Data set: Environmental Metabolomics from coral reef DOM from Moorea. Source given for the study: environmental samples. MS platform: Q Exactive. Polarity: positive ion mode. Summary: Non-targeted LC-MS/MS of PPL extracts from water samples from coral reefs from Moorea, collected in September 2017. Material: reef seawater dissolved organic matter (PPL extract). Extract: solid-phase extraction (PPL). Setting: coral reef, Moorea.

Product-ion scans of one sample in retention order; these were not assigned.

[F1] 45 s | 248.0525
127.0326 ... 1.00
139.0326 ... 0.03
248.0526 ... 0.15

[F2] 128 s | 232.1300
85.0285 ... 0.20
99.0441 ... 1.00
173.0810 ... 0.13
232.1333 ... 0.17

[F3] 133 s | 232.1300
99.0441 ... 1.00
173.0810 ... 0.10
232.1335 ... 0.20

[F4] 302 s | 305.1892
84.0810 ... 0.34
132.0843 ... 1.00
305.1893 ... 0.15

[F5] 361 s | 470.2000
86.0966 ... 0.47
88.0394 ... 0.47
98.9843 ... 0.40
155.0107 ... 0.68
175.1484 ... 0.45
269.1172 ... 0.40
285.2066 ... 0.41
287.1274 ... 0.41
297.1125 ... 0.41
315.1233 ... 0.42
329.1381 ... 0.57
343.1180 ... 0.47
357.1334 ... 0.63
361.1288 ... 0.41
375.1446 ... 0.86
389.1608 ... 0.48
403.1364 ... 0.87
407.1761 ... 0.41
417.1476 ... 0.51
421.1497 ... 0.88
435.1628 ... 1.00
453.1719 ... 0.41

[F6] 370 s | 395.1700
93.0700 ... 0.27
131.0856 ... 0.26
133.1015 ... 0.23
157.1010 ... 0.26
171.1173 ... 0.23
193.0633 ... 0.27
211.1119 ... 0.22
215.1070 ... 0.24
229.1227 ... 0.30
239.1072 ... 0.25
243.1381 ... 0.25
257.1173 ... 0.33
271.1332 ... 0.33
285.1124 ... 0.24
289.1435 ... 0.25
299.1276 ... 0.35
303.1245 ... 0.24
317.1389 ... 0.42
345.1343 ... 0.29
363.1491 ... 0.29
377.1576 ... 0.32
395.1742 ... 1.00

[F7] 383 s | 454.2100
99.0442 ... 0.49
109.0649 ... 0.37
117.0548 ... 0.38
184.0736 ... 0.56
271.1340 ... 0.39
281.1165 ... 0.41
299.1277 ... 0.56
313.1436 ... 0.71
317.1391 ... 0.39
327.1236 ... 0.43
341.1389 ... 0.80
345.1342 ... 0.49
359.1497 ... 0.80
373.1655 ... 0.59
377.1609 ... 0.46
387.1452 ... 0.81
391.1785 ... 0.48
401.1545 ... 0.57
405.1587 ... 0.83
419.1716 ... 1.00
437.1824 ... 0.77
447.3473 ... 0.43

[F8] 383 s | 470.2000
86.0968 ... 0.43
89.0599 ... 0.41
99.0443 ... 1.00
104.1072 ... 0.43
120.0810 ... 0.53
133.0867 ... 0.35
184.0737 ... 0.77
297.1122 ... 0.36
315.1230 ... 0.46
329.1386 ... 0.55
343.1180 ... 0.58
343.1554 ... 0.36
357.1338 ... 0.56
357.1716 ... 0.33
375.1442 ... 0.72
389.1637 ... 0.33
393.1553 ... 0.36
403.1359 ... 0.58
407.1758 ... 0.36
421.1479 ... 0.68
435.1596 ... 0.69
453.1741 ... 0.47

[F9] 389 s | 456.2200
127.0321 ... 0.68
227.1068 ... 0.53
301.1071 ... 0.58
301.1433 ... 0.57
311.1274 ... 0.61
315.1225 ... 0.67
329.1385 ... 0.67
343.1181 ... 0.62
343.1547 ... 0.79
347.1501 ... 0.55
361.1283 ... 1.00
361.1657 ... 0.72
371.1492 ... 0.67
375.1416 ... 0.55
389.1155 ... 0.72
389.1662 ... 0.82
403.1778 ... 0.72
407.1252 ... 0.94
407.1720 ... 0.68
421.1475 ... 0.84
421.1962 ... 0.71
439.1476 ... 0.54

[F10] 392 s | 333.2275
79.0545 ... 0.59
81.0702 ... 0.57
93.0700 ... 0.76
95.0494 ... 0.59
95.0857 ... 0.71
107.0856 ... 1.00
109.0650 ... 0.72
121.0649 ... 0.66
135.0806 ... 1.00
145.1015 ... 0.59
157.1017 ... 0.62
159.0806 ... 0.58
171.1168 ... 0.63
183.1020 ... 0.83
205.1590 ... 0.62
213.0912 ... 0.63
247.1701 ... 0.81
273.1157 ... 0.73
273.1502 ... 0.60
287.1647 ... 0.73
301.1139 ... 0.83
315.1595 ... 0.89

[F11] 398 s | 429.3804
81.0702 ... 0.08
89.0600 ... 0.09
95.0492 ... 0.05
95.0855 ... 0.05
99.0444 ... 0.05
105.0701 ... 0.05
107.0856 ... 0.05
109.0648 ... 0.05
117.0547 ... 0.12
133.0860 ... 0.05
135.0806 ... 0.06
154.1592 ... 0.15
189.0907 ... 0.05
197.1650 ... 0.05
213.0924 ... 0.05
227.1072 ... 0.05
231.1019 ... 0.06
259.0957 ... 0.05
342.3005 ... 0.14
367.2953 ... 0.07
380.1406 ... 0.06
429.3803 ... 1.00

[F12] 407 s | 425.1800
109.0649 ... 0.51
117.0547 ... 0.81
157.1014 ... 0.51
173.0958 ... 0.52
185.0962 ... 0.50
189.0909 ... 0.50
227.1073 ... 0.76
231.1018 ... 0.50
241.1229 ... 0.62
255.1021 ... 0.62
269.1174 ... 0.73
273.1123 ... 0.69
287.1279 ... 0.84
297.1116 ... 0.57
301.1433 ... 0.57
315.1231 ... 0.83
329.1387 ... 0.61
347.1498 ... 0.76
375.1426 ... 0.71
393.1553 ... 0.60
408.2102 ... 1.00
425.1852 ... 0.96

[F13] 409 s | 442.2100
115.0755 ... 0.26
117.0546 ... 1.00
161.0809 ... 0.13

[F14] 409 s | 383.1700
81.0701 ... 0.54
95.0856 ... 0.51
107.0856 ... 0.56
109.0651 ... 0.48
135.0476 ... 1.00
144.0809 ... 0.50
173.0963 ... 0.51
203.1068 ... 0.53
217.1227 ... 0.52
227.1070 ... 0.48
231.1021 ... 0.60
245.1170 ... 0.62
259.1333 ... 0.61
273.1123 ... 0.76
287.1281 ... 0.61
291.1223 ... 0.55
305.1383 ... 0.75
323.1490 ... 0.49
333.1338 ... 0.68
351.1440 ... 0.56
366.2054 ... 0.60
383.1669 ... 0.72

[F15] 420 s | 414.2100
99.0442 ... 0.36
179.1190 ... 0.38
207.1151 ... 0.42
241.1228 ... 0.44
245.1175 ... 0.45
259.1331 ... 0.51
273.1479 ... 0.43
287.1282 ... 0.59
301.1432 ... 0.71
305.1018 ... 0.36
305.1386 ... 0.47
319.1174 ... 0.42
319.1542 ... 0.86
329.1387 ... 0.39
333.1329 ... 0.41
333.1701 ... 0.39
337.1280 ... 0.45
347.1497 ... 0.77
361.1652 ... 0.43
365.1225 ... 0.52
365.1602 ... 1.00
379.1777 ... 0.86

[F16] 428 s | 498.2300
99.0442 ... 0.37
105.0704 ... 0.42
109.0649 ... 0.38
137.0597 ... 0.43
157.1015 ... 0.38
283.1330 ... 0.45
325.1436 ... 0.54
343.1173 ... 0.39
343.1547 ... 0.43
353.1400 ... 0.52
371.1492 ... 0.63
385.1662 ... 0.81
389.1596 ... 0.54
399.1436 ... 0.36
403.1792 ... 0.70
413.1572 ... 0.47
431.1764 ... 0.72
436.1892 ... 0.88
445.1835 ... 0.53
447.3469 ... 0.36
449.1866 ... 0.81
463.2004 ... 1.00

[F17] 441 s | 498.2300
109.0648 ... 0.47
173.0966 ... 0.44
283.1329 ... 0.59
311.1277 ... 0.60
325.1438 ... 0.75
329.1388 ... 0.57
343.1547 ... 0.76
353.1387 ... 0.58
357.1342 ... 0.48
357.1710 ... 0.46
371.1493 ... 0.82
385.1656 ... 0.79
389.1628 ... 0.62
399.1408 ... 0.44
403.1801 ... 1.00
413.1569 ... 0.51
417.1508 ... 0.46
421.1938 ... 0.47
431.1729 ... 0.98
447.3470 ... 0.45
449.1880 ... 0.81
463.2024 ... 0.89

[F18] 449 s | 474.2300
99.0440 ... 0.58
241.1238 ... 0.51
245.1170 ... 0.54
269.1174 ... 0.55
287.1284 ... 0.61
291.2152 ... 0.65
301.1432 ... 0.63
315.1237 ... 0.74
319.1542 ... 0.54
329.1384 ... 0.61
333.1335 ... 0.63
347.1489 ... 0.92
365.1211 ... 0.54
365.1622 ... 0.55
375.1452 ... 0.88
379.1329 ... 0.61
379.1802 ... 0.61
389.1602 ... 0.55
393.1559 ... 0.57
407.1750 ... 1.00
425.1913 ... 0.57
439.2018 ... 0.51

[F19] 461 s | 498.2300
99.0441 ... 0.71
107.0858 ... 0.46
109.0647 ... 0.47
283.1331 ... 0.51
297.1490 ... 0.49
311.1273 ... 0.61
325.1432 ... 0.57
329.1378 ... 0.61
339.1230 ... 0.55
343.1547 ... 0.61
353.1383 ... 0.67
357.1327 ... 0.46
371.1490 ... 0.74
385.1654 ... 0.70
389.1610 ... 0.62
399.1407 ... 0.49
403.1781 ... 0.84
413.1546 ... 0.52
417.1520 ... 0.46
431.1712 ... 1.00
449.1846 ... 0.96
463.1917 ... 0.54

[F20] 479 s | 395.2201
81.0701 ... 0.56
93.0700 ... 0.51
95.0857 ... 0.47
105.0701 ... 0.52
107.0858 ... 0.41
109.0650 ... 0.86
119.0858 ... 0.45
121.1015 ... 0.50
123.0805 ... 0.53
133.1012 ... 0.42
145.1015 ... 0.47
157.1014 ... 0.46
235.1322 ... 0.57
257.1176 ... 0.45
271.1336 ... 0.43
273.1850 ... 0.46
285.1124 ... 0.44
291.1952 ... 1.00
303.1229 ... 0.41
305.2108 ... 0.53
359.2769 ... 0.60
378.2051 ... 0.73

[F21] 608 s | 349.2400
79.0545 ... 0.59
81.0701 ... 1.00
91.0543 ... 0.52
93.0700 ... 0.81
95.0857 ... 0.75
105.0700 ... 0.64
107.0857 ... 0.73
109.1013 ... 0.53
119.0857 ... 0.81
121.1013 ... 0.60
131.0857 ... 0.71
133.1014 ... 0.66
143.0858 ... 0.48
145.1013 ... 0.70
157.1015 ... 0.51
159.1170 ... 0.62
173.1326 ... 0.49
215.1433 ... 0.52
299.2006 ... 0.73
317.2112 ... 0.49
331.2268 ... 0.53
349.2364 ... 0.89

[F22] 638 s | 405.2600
81.0702 ... 0.73
85.0650 ... 0.50
93.0701 ... 0.44
95.0857 ... 0.53
105.0701 ... 0.44
107.0857 ... 0.43
109.1013 ... 0.53
117.0548 ... 0.45
119.0857 ... 0.46
131.0858 ... 0.39
133.1014 ... 0.36
143.0859 ... 0.47
155.0857 ... 0.37
157.1015 ... 0.38
171.1169 ... 0.39
183.1169 ... 0.38
197.1330 ... 0.59
225.1279 ... 0.47
253.1954 ... 0.52
281.1900 ... 0.84
313.2157 ... 0.55
405.2615 ... 1.00

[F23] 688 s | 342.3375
118.0864 ... 0.64
342.3406 ... 1.00

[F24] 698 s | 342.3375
85.1010 ... 0.01
118.0864 ... 0.71
342.3412 ... 1.00

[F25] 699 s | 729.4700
479.3352 ... 0.16
565.3724 ... 0.27
675.4875 ... 0.03
693.4927 ... 1.00
729.4707 ... 0.83

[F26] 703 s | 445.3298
81.0700 ... 0.93
93.0695 ... 0.68
109.0650 ... 0.64
109.1016 ... 1.00
109.1371 ... 0.53
135.0803 ... 0.69
146.0600 ... 0.64
171.1164 ... 0.60
429.0783 ... 0.69
430.0902 ... 0.83

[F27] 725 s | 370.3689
100.1122 ... 1.00
146.1179 ... 0.15
370.3728 ... 0.58

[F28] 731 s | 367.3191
76.9920 ... 0.02
90.9768 ... 0.04
95.0856 ... 0.03
109.1016 ... 0.02
367.3200 ... 1.00

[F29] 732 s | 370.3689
100.1122 ... 1.00
146.1177 ... 0.15
370.3716 ... 0.56

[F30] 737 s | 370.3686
100.1122 ... 1.00
118.0863 ... 0.05
146.1177 ... 0.15
370.3714 ... 0.71

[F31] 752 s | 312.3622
85.1013 ... 0.01
90.9767 ... 0.02
107.9671 ... 0.02
158.9646 ... 0.01
312.3634 ... 1.00
